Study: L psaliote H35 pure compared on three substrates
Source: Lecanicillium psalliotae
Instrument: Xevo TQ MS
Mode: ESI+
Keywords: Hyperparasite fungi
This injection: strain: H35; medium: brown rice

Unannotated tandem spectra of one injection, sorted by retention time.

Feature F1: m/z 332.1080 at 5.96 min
153.0241 43
156.9806 42
165.0163 59
170.9962 100
179.0372 34
182.9957 54
185.0083 63
185.0175 68
197.0151 53
221.0825 38
240.1938 51
251.0842 51
251.1002 58
253.0518 34
265.0735 40
279.0845 36
291.1781 36
293.1227 59
294.2202 32
294.2431 99
315.2275 65
318.2467 99

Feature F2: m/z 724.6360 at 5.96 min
133.1004 2
233.2217 2
245.2300 4
246.2307 2
250.2531 3
262.2524 100
263.2554 21
280.2645 7
300.2914 4
503.4175 2
532.5050 6
544.5056 28
545.5136 11
546.5220 16
547.5237 5
562.5126 6
563.5255 5

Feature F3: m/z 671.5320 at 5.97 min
109.1009 19
184.0743 20
335.2078 22
335.2241 14
361.1534 8
391.2605 14
489.3578 50
493.2594 10
517.1462 8
522.4588 13
533.3828 8
534.3726 13
573.4009 11
585.3796 19
585.4109 100
585.4491 21
586.4163 30
613.3450 50
613.3892 9
627.2502 10
655.4891 39
656.4912 13

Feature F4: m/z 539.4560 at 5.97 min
95.0867 5
125.0918 6
205.1603 6
250.2629 8
257.2198 6
262.2509 100
263.2462 5
264.8322 7
273.0297 8
280.2630 15
283.2623 8
299.2342 6
328.1453 8
340.3116 10
340.3233 26
370.2115 9
377.1291 12
393.1558 9
497.3211 12
521.4275 15
521.4581 7
537.3898 10

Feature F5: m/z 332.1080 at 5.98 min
112.9884 22
148.9901 30
151.0058 32
156.9785 44
163.0043 22
167.0368 20
170.9963 100
182.9933 41
185.0105 88
191.0342 29
197.0082 44
207.0722 22
209.0107 32
211.0232 30
223.0332 24
225.0438 33
235.0997 35
237.0441 36
239.0509 27
251.0530 21
265.0718 27
294.0915 21

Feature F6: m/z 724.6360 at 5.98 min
184.0731 3
245.2267 4
262.2539 100
263.2578 15
264.2556 2
264.2709 2
280.2617 8
300.2915 6
532.5052 6
544.5079 31
545.5081 11
545.5349 7
546.5266 13
547.5283 3
562.5226 6

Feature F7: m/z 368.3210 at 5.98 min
123.1182 6
164.0312 11
289.0986 5
294.0997 5
310.1324 12
311.2922 19
321.1801 6
326.1255 11
326.3369 7
327.0782 34
327.1360 19
327.1606 8
327.2636 7
328.1485 100
329.1118 6
329.1378 12
329.1605 18
330.1217 7
330.1444 13
331.1373 7
331.1742 5
340.3216 8

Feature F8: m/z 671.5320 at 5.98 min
241.1798 9
260.2270 9
335.2189 37
349.1434 8
382.0161 7
387.3623 9
391.2466 9
433.2984 13
489.3247 8
489.3541 19
490.3573 8
533.3784 12
557.4208 9
573.4056 7
585.4087 100
586.4099 39
613.3372 16
631.3651 9
632.4030 13
655.3864 8
655.4906 20
655.8303 11

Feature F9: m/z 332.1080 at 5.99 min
136.9879 43
148.9888 29
156.9801 31
163.0045 40
170.9961 100
182.9877 30
183.0001 23
185.0106 66
191.0416 30
199.0249 35
205.0527 19
209.0078 28
211.0285 35
225.0465 30
233.0862 26
237.0470 48
247.0939 19
251.0583 39
253.0732 19
263.0519 21
265.0713 28
293.0936 52

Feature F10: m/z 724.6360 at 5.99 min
245.2246 3
250.2545 4
262.2530 100
263.2575 19
280.2615 6
300.2958 3
340.3148 2
532.5106 5
544.5082 38
545.5108 19
546.5220 16
547.5305 4
562.5196 10
563.5237 3

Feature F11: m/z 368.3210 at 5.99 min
95.0854 13
159.1181 8
163.1086 8
171.0599 8
193.0426 8
244.1809 10
286.0418 11
303.1910 13
311.2952 24
325.2510 11
327.0796 53
327.1350 8
327.1820 15
327.3511 9
328.1514 100
329.1030 15
329.1552 26
329.1741 8
330.1367 23
340.3156 14
352.2722 9
353.2402 8

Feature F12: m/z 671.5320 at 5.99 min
89.0581 11
184.0723 15
307.3583 16
335.1528 12
335.2193 48
336.2237 12
362.1273 18
363.1241 39
373.2195 14
391.2464 16
446.3271 11
489.3459 19
490.3466 12
499.6848 22
533.3740 17
548.3334 18
558.3589 16
573.4099 16
574.4202 13
585.4142 100
586.4096 30
655.4840 14

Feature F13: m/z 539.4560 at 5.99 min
123.1137 5
156.1314 6
184.1701 6
262.2515 100
263.2546 9
269.1559 5
280.2574 17
283.2696 12
331.1760 9
340.3194 30
341.3249 17
342.3318 5
429.2209 5
455.3217 7
485.3262 7
497.3045 6
497.3326 9
498.2908 5
498.3449 5
499.3497 6
510.1499 5
523.4517 5

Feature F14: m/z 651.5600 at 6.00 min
86.0983 6
125.0011 6
184.0735 100
185.0788 4
339.2498 5
395.2734 4

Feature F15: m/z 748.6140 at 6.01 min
89.0578 5
95.0875 4
177.1115 6
184.0730 6
227.1238 3
245.2243 3
262.2527 100
263.2368 4
263.2549 17
264.2570 4
280.2615 7
291.2794 4
351.1626 4
353.9957 4
440.0088 3
558.5123 3
570.5189 46
571.5192 11
571.5487 10
572.5348 10
573.5326 6
588.5317 20

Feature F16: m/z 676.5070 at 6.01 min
86.0993 3
125.0002 8
184.0738 100
185.0770 6

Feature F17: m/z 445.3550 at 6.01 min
95.0821 92
105.0685 44
135.0867 35
137.0984 36
153.0886 59
161.1288 51
163.0762 49
165.0893 59
169.0912 62
179.0711 79
219.1425 77
293.2096 46
303.2834 50
319.3018 38
349.2731 35
365.1261 39
395.7264 60
403.2429 43
403.3461 46
415.3287 49
427.3596 100
429.3733 66

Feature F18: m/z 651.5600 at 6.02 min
86.0985 7
124.9998 5
184.0736 100
185.0759 6
339.2547 4
429.3452 3

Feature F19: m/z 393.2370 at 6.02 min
105.0784 13
127.1113 11
156.9788 15
157.1026 11
158.9803 9
170.9962 21
185.0061 12
187.0028 10
204.0156 11
211.0334 9
213.0255 9
213.1654 9
239.0581 21
326.2488 11
351.1498 100
352.1478 26
353.1289 14
353.1447 13
353.1698 15
355.2772 11
359.2827 13
375.1493 18

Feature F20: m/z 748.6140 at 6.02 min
109.1020 2
137.1313 3
147.1179 2
161.1306 3
163.1126 4
241.0838 3
245.2307 6
250.2577 3
262.2525 100
263.2510 6
280.2649 7
281.2603 3
530.5184 2
558.5173 3
570.5231 44
570.5601 4
571.5236 13
572.5325 18
573.5331 6
588.5331 9
589.5396 5
731.3337 2

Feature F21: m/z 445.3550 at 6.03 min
109.1011 48
121.0657 74
127.0754 45
137.0941 53
149.1012 51
153.0888 69
165.0836 77
165.0967 66
179.0727 59
181.0837 100
191.0990 48
192.1105 39
195.1179 59
205.1308 53
319.3015 35
330.2117 36
346.1668 39
417.2652 46
417.3716 61
427.2892 58
427.3569 60
431.2823 69

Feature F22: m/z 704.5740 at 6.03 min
123.1208 9
184.0734 100
185.0765 15
249.0883 6
262.2473 6
306.1930 7
321.0696 7
331.1820 13
349.1392 7
353.1292 10
387.1868 7
397.2161 13
409.2402 8
425.2812 9
463.2328 9
495.2188 6
525.3613 18
575.5139 6
687.4781 15
699.6337 8
701.4802 10
704.5659 10

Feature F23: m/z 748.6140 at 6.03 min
89.0572 4
133.0987 3
169.0866 5
184.0762 5
245.2263 9
262.2509 100
263.2547 24
280.2621 4
281.2857 4
421.2038 3
442.3087 7
558.5142 8
563.3163 3
570.5230 59
571.4951 3
571.5281 28
572.5367 15
588.3564 5
588.5240 7
588.5616 6
589.5408 5
659.0388 4

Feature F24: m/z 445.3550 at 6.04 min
107.0839 28
109.0957 55
111.1142 30
135.0843 42
137.0652 37
161.1330 25
163.1167 31
165.0899 36
179.0721 41
181.0844 100
201.1684 26
203.1488 58
221.1185 30
235.1395 40
263.1640 36
276.0520 37
320.2233 27
407.1740 37
417.2768 62
427.3194 38
427.3652 44
429.3628 31

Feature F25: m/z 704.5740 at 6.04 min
149.0171 6
182.0148 7
184.0739 100
262.2533 7
262.2673 8
275.2042 6
276.1272 17
278.0737 5
280.2621 7
326.1147 14
334.1600 14
335.1845 6
338.2019 6
340.3147 12
351.1441 13
355.2955 8
355.3499 5
601.0330 9
630.3634 6
661.2316 6
686.4651 8
686.5550 10

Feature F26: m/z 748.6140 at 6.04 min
73.0574 3
107.0853 3
136.1099 2
184.0777 3
245.2202 2
247.2388 4
250.2548 4
262.2528 100
263.2439 4
263.2569 13
280.2641 9
377.2013 2
430.1310 3
558.5190 2
558.5438 3
559.5337 3
570.5225 59
571.5328 11
572.5338 16
588.5397 10
589.5403 6
673.3483 3

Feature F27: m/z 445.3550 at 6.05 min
127.0748 38
139.0751 35
165.0836 100
177.0889 29
181.0898 27
198.1006 33
202.0948 28
203.1075 31
215.7934 32
251.1643 45
252.9150 45
263.1662 34
329.1777 27
331.2013 46
362.1787 30
399.3544 31
403.3579 45
409.1997 41
409.3447 32
427.3384 29
427.3557 59
429.3087 29

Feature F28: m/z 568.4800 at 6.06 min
123.1175 4
311.2948 11
368.3530 100
369.3560 24
370.3583 3
394.3680 4

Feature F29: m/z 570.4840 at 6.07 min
123.1175 5
262.2521 2
311.2952 9
312.2976 13
368.3526 40
369.3560 100
370.3577 19
395.3712 4

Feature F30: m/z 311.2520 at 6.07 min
81.0684 31
121.1032 44
147.1181 25
159.1121 100
160.9678 27
183.0404 40
186.0955 30
201.1630 24
229.0387 33
231.1249 31
233.1008 38
235.2099 27
240.1181 25
240.1360 34
245.1537 50
269.2103 31
270.2888 36
280.1725 24
292.1999 27
295.2260 24
295.2457 34
307.3770 28

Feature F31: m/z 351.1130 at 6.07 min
81.0697 47
126.9720 43
148.9716 46
153.0206 53
156.9865 87
170.9936 82
185.0092 49
193.0197 52
199.0067 48
225.0733 56
235.0283 54
237.0796 100
240.0901 43
253.0335 71
254.8636 70
255.0595 84
261.2246 68
307.1464 69
311.0242 78
313.3165 56
315.1826 62
333.2002 66

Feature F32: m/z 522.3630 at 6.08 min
86.0964 8
124.9984 5
184.0735 100
185.0777 7
262.2533 9
355.1841 2
459.3687 2
479.2491 2
481.2839 3
483.3466 6
504.3549 4

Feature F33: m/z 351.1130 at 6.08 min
95.0846 51
136.9947 45
147.0782 41
158.9760 41
169.0138 34
170.9925 60
178.0211 31
181.0337 31
185.0101 61
194.0957 40
197.1348 32
201.0285 43
211.0238 69
213.1659 35
226.1109 31
235.1365 35
237.0814 31
241.0520 33
254.8680 100
307.2334 41
335.1566 98
335.2405 81

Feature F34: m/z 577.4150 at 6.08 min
81.0704 50
135.0804 51
136.1234 66
213.1185 67
215.1777 46
222.0339 54
243.2145 45
261.2236 77
284.1576 89
393.0397 52
411.1813 51
459.2499 87
494.3091 52
525.9763 67
554.2794 61
559.4813 66
560.4849 100
562.2944 82
562.4516 60
562.4818 73
573.1542 66
573.2711 48

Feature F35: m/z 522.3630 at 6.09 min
86.0972 9
117.0688 2
125.0030 3
159.1087 4
181.0289 2
184.0738 100
185.0775 4
262.2516 7
391.0396 3
479.2505 3
480.3200 2
481.3231 3
483.1578 3
483.3470 2
485.3614 4
504.3499 3

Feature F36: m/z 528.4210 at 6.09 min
89.0619 31
93.0717 64
102.1289 40
133.0845 81
147.1210 33
177.1106 28
264.0603 35
296.0816 32
390.2207 38
418.1929 48
467.2775 31
479.2921 31
486.3668 62
491.1956 50
491.2787 32
509.3206 100
511.3154 29
511.3405 50
512.3512 35
513.3625 32
514.4108 59
526.2509 50

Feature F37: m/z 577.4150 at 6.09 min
156.9848 21
161.1355 48
203.0441 28
221.1849 32
231.0523 20
260.1832 22
277.2201 31
280.2368 25
300.2865 20
334.1628 25
353.1455 23
373.2509 27
391.1884 24
469.2639 37
494.1935 27
537.1343 25
542.4662 45
551.2551 22
559.3694 29
559.4888 24
562.4808 100
562.5089 58

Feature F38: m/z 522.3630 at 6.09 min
86.0966 6
125.0023 3
184.0733 100
185.0751 5
262.2499 9
296.1794 2
354.1315 2
480.3168 4
485.3259 4
485.3624 4

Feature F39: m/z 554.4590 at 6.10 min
115.0413 3
123.1164 3
283.2629 18
284.2620 2
300.2922 2
340.3209 100
341.3237 23
342.3256 5
366.3344 3
478.5347 3

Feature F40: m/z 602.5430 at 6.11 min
306.2784 65
307.2805 13
322.2733 100
323.2780 22
324.2882 12
325.2967 3
340.2869 11
341.2866 4

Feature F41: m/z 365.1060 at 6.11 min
137.1292 2
243.0975 6
264.2305 2
311.2982 4
323.1620 100
324.1648 19
325.1715 6
325.2101 3
326.1381 3
326.3452 2
326.9636 3
327.0747 7

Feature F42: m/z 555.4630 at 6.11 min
82.0687 2
105.0680 3
123.1167 2
145.1091 6
159.0668 3
216.1231 6
221.0066 5
233.2291 2
246.0837 4
253.1920 5
277.2159 3
279.2358 3
283.2614 18
284.2596 3
295.2402 3
300.2851 3
336.1897 4
340.3206 100
341.3224 40
342.3229 10
366.3398 3
367.3549 3

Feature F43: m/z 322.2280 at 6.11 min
115.9630 22
121.1023 25
124.9884 17
163.1176 22
198.1401 28
202.8618 59
213.8913 17
215.8840 75
243.8797 100
252.1909 18
266.2107 18
267.1507 71
280.2737 18
281.0577 25
282.2220 19
283.2030 24
284.3000 37
305.2163 28
305.2487 28
307.1853 25
308.2147 21
322.2325 27

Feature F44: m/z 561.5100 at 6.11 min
67.0543 11
81.0692 10
119.0875 7
135.1069 10
145.1004 7
173.1274 6
233.2302 7
245.2243 8
250.2473 8
262.2521 100
263.2493 8
263.2632 8
279.2290 13
280.2633 15
300.2933 7
351.1382 7
421.3271 5
521.3125 78
522.3183 30
523.3077 5
544.4741 8
544.5128 9

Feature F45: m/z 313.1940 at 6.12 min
122.0731 43
147.1161 45
147.9937 67
159.0223 56
173.1415 46
202.0381 100
215.1451 62
225.0528 57
255.9211 57
272.2560 50
294.1919 49

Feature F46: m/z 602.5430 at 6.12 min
306.2792 54
307.2821 13
322.2743 100
323.2778 25
324.2882 9
325.2884 2
340.2845 11
341.2903 3

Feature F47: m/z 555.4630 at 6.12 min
81.0724 4
109.1066 5
119.0862 12
159.0687 5
163.0752 4
187.1471 4
216.1291 4
264.2493 4
283.2524 6
283.2705 7
340.3206 100
340.3600 4
341.3195 21
346.8508 4
365.1358 4
366.3413 7
379.2946 4
503.3372 4
513.3426 4
515.2339 4
539.4498 8
541.4663 4

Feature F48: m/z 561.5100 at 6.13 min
81.0690 7
95.0859 9
109.1028 10
121.0990 5
131.0898 6
133.0962 6
173.1311 9
175.0993 5
262.2285 6
262.2513 100
263.2573 25
279.2261 13
279.2372 10
280.2646 9
300.2878 8
351.2119 5
521.3138 94
522.3176 14
523.3222 6
525.4641 8
544.5009 16
545.5066 5

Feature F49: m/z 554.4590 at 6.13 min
123.1177 7
171.1201 3
215.1443 5
216.1192 8
247.1339 5
257.1855 4
283.2354 5
283.2639 12
301.1787 6
323.2802 11
340.3192 100
341.3236 17
366.3445 6
369.2420 4
390.7738 8
419.3121 4
433.3449 4
434.2971 4
471.3461 4
513.3162 5
515.3345 4
539.4497 10

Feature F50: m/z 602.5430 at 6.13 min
279.2275 2
306.2791 61
307.2838 13
308.2853 3
322.2748 100
323.2785 28
324.2850 14
324.2979 7
340.2819 12
341.2870 4

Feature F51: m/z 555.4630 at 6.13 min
123.1181 7
239.2339 8
263.1112 7
275.2128 7
275.2399 11
277.2091 9
282.2808 10
283.2600 8
283.2729 6
284.2727 10
289.2089 9
300.3248 6
340.3181 100
341.3255 30
432.2502 10
435.3452 10
459.2811 10
515.2521 8
537.4271 8
538.3317 7
539.3440 11
555.4650 15

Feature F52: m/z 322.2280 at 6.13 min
109.1042 15
115.9593 15
156.9849 12
174.8645 18
177.1703 13
187.1466 16
199.8840 16
202.8572 19
215.8898 100
224.1998 42
243.1028 14
243.8853 62
281.0544 14
282.0793 30
284.2949 55
291.1895 24
294.2829 12
295.2319 18
303.1569 15
304.2395 13
305.2062 15
305.2453 36

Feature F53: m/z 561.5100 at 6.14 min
81.0706 12
106.0687 5
121.0957 12
133.1001 5
135.1187 7
233.2197 5
250.2498 9
250.2617 5
262.2526 100
263.2567 17
264.2606 7
265.2577 4
279.2365 13
280.2628 14
347.1743 5
519.3963 8
520.4019 8
521.3138 100
522.3174 19
523.3450 4
544.5066 10
545.3345 4

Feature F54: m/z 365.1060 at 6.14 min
157.0534 24
171.1170 97
187.1587 55
199.1237 21
205.1236 24
211.1513 30
226.8721 24
229.1289 21
236.2124 60
243.0941 37
245.2298 20
251.1763 27
269.1342 56
278.0497 21
311.2954 40
311.3166 21
323.1938 38
324.1731 80
325.1861 36
327.0829 100
349.2877 29
351.2332 54

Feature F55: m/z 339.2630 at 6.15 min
81.0705 6
91.0546 4
96.0466 5
121.1013 5
123.1177 5
135.1196 5
147.1184 5
172.9942 8
245.2065 6
245.2278 8
263.2361 21
279.2794 14
280.2653 36
280.2834 11
281.2605 7
297.2889 100
298.2919 19
298.3132 4
301.0730 23
322.2718 18
323.2854 4
337.1481 4

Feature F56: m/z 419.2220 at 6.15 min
119.0859 5
139.1164 5
157.0984 5
163.1138 7
171.1190 5
175.1516 9
184.0781 5
199.1495 8
203.1050 10
225.1605 6
239.1243 100
240.1295 8
249.1626 5
253.1937 7
316.2021 4
317.1551 6
317.1730 19
318.1774 7
401.2578 5
402.2714 4
403.3463 6
404.3342 5

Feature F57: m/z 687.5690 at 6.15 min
86.1004 5
125.0004 7
184.0744 100
185.0771 15
322.1539 11
351.2378 8
351.2586 6
353.2287 7
375.1747 6
407.2692 5
463.9212 5
641.5186 10

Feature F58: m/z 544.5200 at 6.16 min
67.0560 2
119.0832 4
149.0299 2
231.1370 2
245.2279 3
262.2530 100
263.2574 24
264.2636 4
373.2072 2
387.2566 3
393.2387 5
463.3723 3
485.2464 10
485.2670 9
486.2708 4
498.2061 3
513.3057 3
526.2238 2

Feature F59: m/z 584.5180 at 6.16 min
105.0647 13
170.1505 20
177.1303 16
227.1358 14
262.2543 33
304.2622 100
306.2810 65
308.2961 20
322.2723 45
324.2882 21
329.2106 35
330.1986 18
371.1221 14
371.2324 19
416.3063 52
543.2845 24
545.2763 14
566.4803 20
566.5064 22
567.3809 20
567.5032 19
568.3745 25

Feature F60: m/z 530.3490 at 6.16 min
93.0746 4
102.1269 5
121.1069 17
135.1191 13
136.0617 65
142.0774 4
147.0778 5
149.1322 13
159.1127 5
163.1510 7
210.0309 7
220.1297 9
261.1491 6
289.1799 5
316.8076 5
333.2414 6
351.1460 6
439.3561 4
474.1420 5
512.4034 6
515.4125 4
530.3489 100
